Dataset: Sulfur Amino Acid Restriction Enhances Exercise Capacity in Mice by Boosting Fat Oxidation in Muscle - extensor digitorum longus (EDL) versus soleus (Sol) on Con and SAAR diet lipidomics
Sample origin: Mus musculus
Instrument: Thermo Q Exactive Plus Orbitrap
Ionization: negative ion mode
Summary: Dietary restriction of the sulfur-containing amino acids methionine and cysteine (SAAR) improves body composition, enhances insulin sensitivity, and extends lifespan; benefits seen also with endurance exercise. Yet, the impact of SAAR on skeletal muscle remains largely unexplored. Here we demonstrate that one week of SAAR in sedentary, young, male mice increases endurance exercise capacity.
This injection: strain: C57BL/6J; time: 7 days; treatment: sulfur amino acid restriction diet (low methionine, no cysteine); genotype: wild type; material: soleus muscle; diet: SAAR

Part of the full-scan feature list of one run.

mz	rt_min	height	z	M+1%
257.140	6.41	6.3e5	-	-
823.370	6.41	6.1e5	-	-
585.310	6.41	5.6e5	-	-
605.281	6.41	5.1e5	-	-
621.349	6.41	4.7e5	-	-
505.230	6.41	4.6e5	-	-
635.291	6.41	4.6e5	-	-
579.267	6.41	4.5e5	-	-
371.208	6.41	4.3e5	-	-
631.275	6.41	4.3e5	-	-
491.287	6.41	4.2e5	-	-
825.374	6.41	4.2e5	-	-
709.328	6.41	3.8e5	-	-
841.444	6.41	3.5e5	-	-
645.310	6.41	3.4e5	-	-
541.223	6.41	3.3e5	-	-
751.413	6.41	3.3e5	-	-
566.245	6.41	3.1e5	-	-
287.150	6.41	3.0e5	-	-
415.198	6.41	2.9e5	-	-
595.255	6.41	2.8e5	-	-
563.307	6.43	1.1e6	-	-
711.344	6.43	1.0e6	1	42
539.227	6.43	9.1e5	-	-
519.245	6.43	7.5e5	-	-
286.145	6.43	7.1e5	-	-
597.270	6.43	6.6e5	-	-
633.313	6.43	6.1e5	-	-
517.302	6.43	6.0e5	-	-
693.334	6.43	5.7e5	-	-
677.376	6.43	5.4e5	-	-
767.371	6.43	4.9e5	-	-
649.308	6.43	4.7e5	-	-
506.012	6.43	4.6e5	-	-
508.009	6.43	4.5e5	-	-
429.213	6.43	3.9e5	-	-
776.355	6.43	3.7e5	-	-
485.239	6.43	3.7e5	-	-
569.239	6.43	3.5e5	-	-
349.166	6.43	3.2e5	-	-
668.086	6.45	1.3e6	1	25
511.276	6.45	1.3e6	1	27
721.402	6.45	1.1e6	-	-
459.261	6.45	7.9e5	-	-
677.340	6.45	7.7e5	-	-
845.438	6.45	7.3e5	1	48
443.229	6.45	5.7e5	-	-
547.311	6.45	5.1e5	-	-
603.338	6.45	5.0e5	-	-
575.271	6.45	4.7e5	-	-
287.187	6.45	4.4e5	-	-
672.081	6.45	4.3e5	-	-
249.113	6.45	4.0e5	-	-
547.253	6.45	3.9e5	-	-
653.299	6.45	3.7e5	-	-
529.242	6.45	3.5e5	-	-
839.428	6.45	3.4e5	-	-
403.234	6.45	3.4e5	-	-
553.247	6.45	3.4e5	-	-
499.255	6.45	3.3e5	-	-
919.472	6.45	3.3e5	-	-
771.360	6.45	3.3e5	-	-
463.257	6.45	3.2e5	-	-
235.170	6.45	3.1e5	-	-
698.369	6.48	9.2e5	-	-
702.319	6.48	7.6e5	-	-
425.159	6.48	7.4e5	-	-
545.259	6.48	7.1e5	-	-
619.296	6.48	6.9e5	-	-
597.312	6.48	6.4e5	-	-
415.234	6.48	6.4e5	-	-
767.408	6.48	6.4e5	-	-
663.323	6.48	6.1e5	-	-
413.218	6.48	5.4e5	-	-
559.275	6.48	5.1e5	-	-
599.287	6.48	4.1e5	-	-
265.144	6.48	3.8e5	-	-
501.234	6.48	3.5e5	-	-
621.239	6.48	3.3e5	-	-
561.292	6.50	1.3e6	1	31
628.283	6.50	9.9e5	1	39
619.334	6.50	9.4e5	1	31
267.160	6.50	8.4e5	-	-
383.172	6.50	7.7e5	-	-
761.397	6.50	6.7e5	-	-
551.307	6.50	5.4e5	-	-
265.108	6.50	5.3e5	-	-
707.350	6.50	4.9e5	-	-
479.251	6.50	4.7e5	-	-
559.312	6.50	4.6e5	-	-
399.203	6.50	4.6e5	-	-
723.380	6.50	4.2e5	-	-
299.150	6.50	3.8e5	-	-
355.177	6.50	3.7e5	-	-
337.166	6.50	3.7e5	-	-
698.329	6.50	3.7e5	-	-
469.244	6.50	3.6e5	-	-
577.322	6.50	3.4e5	-	-
221.118	6.50	3.4e5	-	-
313.202	6.52	1.3e6	-	-
489.235	6.52	1.1e6	-	-
523.276	6.52	1.0e6	-	-
355.213	6.52	9.9e5	-	-
339.218	6.52	8.4e5	-	-
323.150	6.52	8.2e5	-	-
473.216	6.52	6.2e5	-	-
457.245	6.52	6.1e5	-	-
325.145	6.52	5.5e5	-	-
267.124	6.52	5.4e5	-	-
573.291	6.52	4.9e5	-	-
765.392	6.52	4.4e5	-	-
543.281	6.52	4.4e5	-	-
807.376	6.52	4.2e5	-	-
417.250	6.52	4.0e5	-	-
401.255	6.52	3.8e5	-	-
639.282	6.52	3.4e5	-	-
335.149	6.52	3.1e5	-	-
517.266	6.54	1.2e6	-	-
603.260	6.54	9.9e5	-	-
351.182	6.54	7.8e5	-	-
733.343	6.54	7.0e5	-	-
477.271	6.54	6.9e5	-	-
545.296	6.54	6.8e5	-	-
515.286	6.54	6.1e5	-	-
443.266	6.54	6.0e5	-	-
237.113	6.54	5.2e5	-	-
691.355	6.54	5.1e5	-	-
991.496	6.54	5.0e5	-	-
433.246	6.54	4.8e5	-	-
282.208	6.54	4.7e5	-	-
569.316	6.54	3.8e5	-	-
781.386	6.54	3.3e5	-	-
669.291	6.54	2.9e5	-	-
531.281	6.57	1.4e6	1	28
917.460	6.57	1.3e6	1	39
659.307	6.57	1.2e6	1	37
554.246	6.57	1.2e6	-	-
411.239	6.57	1.0e6	-	-
594.050	6.57	1.0e6	-	-
737.397	6.57	8.8e5	-	-
755.407	6.57	8.2e5	-	-
596.047	6.57	7.7e5	-	-
687.360	6.57	7.7e5	-	-
697.328	6.57	7.4e5	-	-
471.260	6.57	7.2e5	-	-
445.245	6.57	7.1e5	-	-
449.240	6.57	6.5e5	-	-
603.301	6.57	6.4e5	-	-
359.208	6.57	6.0e5	-	-
385.224	6.57	5.7e5	-	-
313.166	6.57	5.7e5	-	-
419.230	6.57	5.5e5	-	-
735.343	6.57	5.4e5	-	-
617.317	6.57	5.1e5	-	-
381.193	6.57	4.8e5	-	-
387.203	6.57	4.8e5	-	-
383.208	6.57	4.7e5	-	-
327.182	6.57	4.6e5	-	-
485.276	6.57	4.4e5	-	-
699.337	6.57	4.3e5	-	-
686.325	6.57	4.2e5	-	-
642.299	6.57	4.1e5	-	-
633.349	6.57	4.0e5	-	-
219.103	6.57	3.8e5	-	-
387.239	6.57	3.8e5	-	-
675.360	6.57	3.8e5	-	-
271.155	6.57	3.6e5	-	-
513.307	6.57	3.5e5	-	-
740.378	6.57	2.8e5	-	-
583.253	6.59	1.4e6	1	32
275.165	6.59	1.3e6	-	-
295.192	6.59	1.1e6	-	-
265.181	6.59	1.0e6	-	-
496.204	6.59	9.5e5	-	-
901.465	6.59	9.5e5	1	48
589.323	6.59	8.2e5	1	41
747.320	6.59	7.5e5	-	-
501.271	6.59	7.4e5	-	-
495.281	6.59	7.1e5	-	-
507.281	6.59	7.1e5	-	-
311.169	6.59	6.5e5	-	-
879.397	6.59	6.5e5	-	-
409.223	6.59	6.2e5	-	-
479.215	6.59	5.5e5	-	-
751.376	6.59	5.4e5	-	-
503.287	6.59	5.2e5	-	-
735.381	6.59	5.2e5	-	-
647.365	6.59	5.2e5	-	-
379.177	6.59	4.7e5	-	-
325.185	6.59	4.6e5	-	-
529.302	6.59	4.2e5	-	-
525.212	6.59	4.0e5	-	-
717.349	6.59	3.9e5	-	-
557.297	6.59	3.6e5	-	-
439.234	6.59	3.2e5	-	-
485.216	6.59	3.1e5	-	-
483.260	6.59	3.0e5	-	-
513.230	6.59	2.9e5	-	-
607.334	6.61	1.3e6	1	32
585.270	6.61	1.3e6	1	36
681.370	6.61	1.1e6	1	41
755.370	6.61	1.1e6	1	50
805.362	6.61	1.0e6	1	37
365.197	6.61	8.3e5	-	-
649.344	6.61	7.4e5	-	-
612.289	6.61	5.9e5	-	-
455.265	6.61	5.9e5	-	-
421.245	6.61	5.7e5	-	-
587.306	6.61	5.6e5	-	-
593.318	6.61	5.4e5	-	-
441.250	6.61	5.2e5	-	-
473.276	6.61	5.2e5	-	-
610.272	6.61	4.9e5	-	-
293.140	6.61	4.4e5	-	-
809.380	6.61	3.6e5	-	-
661.380	6.61	3.6e5	-	-
501.308	6.61	3.5e5	-	-
471.224	6.61	3.5e5	-	-
315.124	6.61	3.5e5	-	-
453.250	6.61	3.2e5	-	-
475.292	6.61	2.5e5	-	-
575.308	6.64	8.4e5	-	-
341.197	6.64	7.9e5	-	-
397.223	6.64	5.9e5	-	-
529.264	6.64	5.4e5	-	-
661.344	6.64	5.3e5	-	-
401.219	6.64	4.8e5	-	-
975.502	6.64	4.7e5	-	-
429.250	6.64	4.6e5	-	-
513.270	6.64	4.5e5	-	-
753.354	6.64	3.6e5	-	-
518.269	6.64	3.5e5	-	-
533.297	6.66	1.2e6	1	35
673.285	6.66	1.1e6	1	33
325.202	6.66	1.1e6	-	-
301.166	6.66	7.9e5	-	-
357.192	6.66	7.7e5	-	-
329.197	6.66	6.9e5	-	-
499.292	6.66	5.3e5	-	-
476.259	6.66	5.0e5	-	-
885.471	6.66	4.5e5	-	-
645.349	6.66	3.3e5	-	-
703.355	6.66	3.2e5	-	-
535.311	6.66	2.9e5	-	-
841.406	6.66	2.9e5	-	-
543.317	6.66	2.9e5	-	-
303.124	6.66	2.8e5	-	-
538.251	6.66	2.8e5	-	-
731.327	6.68	1.3e6	1	39
325.166	6.68	1.2e6	-	-
665.339	6.68	1.1e6	-	-
663.360	6.68	8.9e5	1	38
641.296	6.68	7.5e5	-	-
371.244	6.68	6.9e5	-	-
680.359	6.68	6.7e5	-	-
739.375	6.68	6.3e5	-	-
591.338	6.68	5.8e5	-	-
509.216	6.68	5.5e5	-	-
493.266	6.68	5.5e5	-	-
665.375	6.68	4.6e5	-	-
643.311	6.68	4.6e5	-	-
793.386	6.68	4.1e5	-	-
479.286	6.68	3.9e5	-	-
405.182	6.68	3.7e5	-	-
739.411	6.68	3.6e5	-	-
327.160	6.68	3.6e5	-	-
263.853	6.68	3.4e5	-	-
777.392	6.68	3.3e5	-	-
527.285	6.68	3.2e5	-	-
381.229	6.71	8.4e5	-	-
315.182	6.71	6.9e5	-	-
413.255	6.71	6.6e5	-	-
811.434	6.71	6.6e5	1	49
647.329	6.71	6.5e5	-	-
435.224	6.71	6.4e5	-	-
789.368	6.71	6.2e5	1	46
457.281	6.71	6.1e5	-	-
721.365	6.71	5.2e5	-	-
601.321	6.71	5.1e5	-	-
270.208	6.71	5.0e5	-	-
809.418	6.71	4.5e5	-	-
265.144	6.71	4.4e5	-	-
811.396	6.71	4.3e5	-	-
758.346	6.71	4.2e5	-	-
719.349	6.71	4.1e5	-	-
631.333	6.71	4.1e5	-	-
705.371	6.71	4.0e5	-	-
668.315	6.71	3.6e5	-	-
899.448	6.71	3.4e5	-	-
793.423	6.71	3.4e5	-	-
779.407	6.71	3.2e5	-	-
479.240	6.71	3.2e5	-	-
512.322	6.71	3.0e5	-	-
823.433	6.71	2.8e5	-	-
713.318	6.71	2.8e5	-	-
787.353	6.71	2.7e5	-	-
576.311	6.71	2.7e5	-	-
512.041	6.71	2.7e5	-	-
742.351	6.71	2.7e5	-	-
331.156	6.71	2.4e5	-	-
657.290	6.73	1.3e6	1	35
311.187	6.73	1.1e6	-	-
367.213	6.73	7.2e5	-	-
309.135	6.73	5.6e5	-	-
737.360	6.73	5.4e5	1	46
863.403	6.73	4.5e5	-	-
825.412	6.73	4.4e5	-	-
773.373	6.73	3.8e5	-	-
483.297	6.73	3.7e5	-	-
224.166	6.73	3.6e5	-	-
738.400	6.73	3.5e5	-	-
520.285	6.73	3.0e5	-	-
497.275	6.73	3.0e5	-	-
650.348	6.73	2.9e5	-	-
510.044	6.73	2.6e5	-	-
599.248	6.75	1.3e6	1	30
715.332	6.75	7.8e5	1	40
219.176	6.75	6.8e5	-	-
357.229	6.75	6.4e5	-	-
363.182	6.75	6.3e5	-	-
287.223	6.75	5.9e5	-	-
666.342	6.75	4.8e5	-	-
573.328	6.75	4.7e5	-	-
795.402	6.75	4.3e5	-	-
425.255	6.75	4.0e5	-	-
571.312	6.75	3.3e5	-	-
557.333	6.75	3.2e5	-	-
425.219	6.75	3.0e5	-	-
359.151	6.75	2.5e5	-	-
541.302	6.75	2.4e5	-	-
345.148	6.78	1.3e6	-	-
323.187	6.78	1.2e6	1	21
301.202	6.78	1.1e6	-	-
477.250	6.78	1.1e6	1	29
329.140	6.78	9.6e5	-	-
385.260	6.78	8.5e5	-	-
684.309	6.78	4.7e5	-	-
626.267	6.78	4.7e5	-	-
469.365	6.78	4.3e5	-	-
883.455	6.78	4.2e5	-	-
415.271	6.78	3.8e5	-	-
347.144	6.78	3.7e5	-	-
665.303	6.78	2.9e5	-	-
311.150	6.80	1.4e6	-	-
229.181	6.80	1.1e6	-	-
349.130	6.80	6.1e5	-	-
469.281	6.80	4.1e5	-	-
391.175	6.80	3.2e5	-	-
391.213	6.80	2.7e5	-	-
373.260	6.80	2.5e5	-	-
467.265	6.80	2.5e5	-	-
459.297	6.80	2.3e5	-	-
369.228	6.82	7.0e5	-	-
265.108	6.82	5.1e5	-	-
237.150	6.82	5.0e5	-	-
453.286	6.82	3.5e5	-	-
271.171	6.82	3.3e5	-	-
482.049	6.82	3.3e5	-	-
326.206	6.82	2.6e5	-	-
315.218	6.85	1.2e6	1	21
375.182	6.85	1.1e6	1	21
249.186	6.85	9.4e5	-	-
322.239	6.85	6.2e5	-	-
427.270	6.85	6.1e5	-	-
439.270	6.85	5.5e5	-	-
957.492	6.85	3.2e5	-	-
472.009	6.85	2.6e5	-	-
470.013	6.85	2.6e5	-	-
341.140	6.85	2.4e5	-	-
223.170	6.87	7.9e5	-	-
233.118	6.87	4.8e5	-	-
333.171	6.87	3.8e5	-	-
279.124	6.87	2.9e5	-	-
379.214	6.87	2.9e5	-	-
405.251	6.87	2.6e5	-	-
720.350	6.87	1.8e5	-	-
221.118	6.89	1.0e6	-	-
223.029	6.89	9.1e5	-	-
383.244	6.89	6.9e5	-	-
247.170	6.89	6.8e5	-	-
231.176	6.89	5.7e5	-	-
361.166	6.89	5.0e5	-	-
471.297	6.89	4.1e5	-	-
520.028	6.89	4.1e5	-	-
867.460	6.89	3.1e5	-	-
500.023	6.89	3.0e5	-	-
575.343	6.89	2.5e5	-	-
239.060	6.89	2.4e5	-	-
301.145	6.89	1.9e5	-	-
251.129	6.91	7.9e5	-	-
261.150	6.91	4.1e5	-	-
522.025	6.91	3.1e5	-	-
527.323	6.91	2.9e5	-	-
515.323	6.91	2.8e5	-	-
502.020	6.91	2.5e5	-	-
355.194	6.91	2.1e5	-	-
796.405	6.91	2.0e5	-	-
367.249	6.94	8.9e5	1	21
335.187	6.94	8.8e5	1	23
315.161	6.94	6.8e5	-	-
